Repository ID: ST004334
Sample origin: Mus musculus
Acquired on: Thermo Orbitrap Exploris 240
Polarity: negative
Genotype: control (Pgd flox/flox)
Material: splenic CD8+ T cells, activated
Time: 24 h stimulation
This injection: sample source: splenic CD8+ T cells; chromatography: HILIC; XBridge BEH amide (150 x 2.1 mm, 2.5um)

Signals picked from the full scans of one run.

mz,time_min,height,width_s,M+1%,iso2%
293.212,2.42,1.5e5,6,-,-
179.038,2.42,1.4e5,31,-,-
758.045,2.42,1.3e5,4,-,-
209.949,2.42,1.2e5,17,-,-
361.236,2.42,1.1e5,9,-,-
312.254,2.42,1.1e5,5,-,-
307.191,2.42,1.1e5,5,-,-
303.048,2.42,1.1e5,13,-,-
491.183,2.42,7.2e4,4,-,-
363.183,2.43,5.7e5,8,-,-
521.082,2.43,5.0e5,6,51,21
370.331,2.43,5.0e5,7,24,-
176.021,2.43,4.2e5,5,19,-
298.046,2.43,3.6e5,7,-,-
248.893,2.43,3.5e5,11,-,-
247.170,2.43,3.3e5,6,-,-
296.295,2.43,2.9e5,6,-,-
402.019,2.43,2.7e5,8,-,-
433.065,2.43,2.6e5,6,-,-
474.096,2.43,2.4e5,5,-,-
219.175,2.43,2.3e5,7,-,-
230.122,2.43,2.2e5,4,-,-
396.346,2.43,2.1e5,7,-,-
441.215,2.43,2.0e5,4,-,-
88.004,2.43,1.9e5,5,-,-
445.083,2.43,1.8e5,6,-,-
114.020,2.43,1.8e5,22,-,-
255.197,2.43,1.7e5,6,-,-
329.170,2.43,1.7e5,4,39,-
250.892,2.43,1.6e5,11,-,-
441.161,2.43,1.6e5,6,-,-
241.038,2.43,1.6e5,6,-,-
221.874,2.43,1.6e5,10,-,-
164.084,2.43,1.6e5,4,-,-
203.087,2.43,1.5e5,4,-,-
74.991,2.43,1.4e5,6,-,-
511.257,2.43,1.3e5,4,-,-
268.264,2.43,1.3e5,6,-,-
189.128,2.43,1.3e5,5,-,-
387.346,2.43,1.2e5,4,-,-
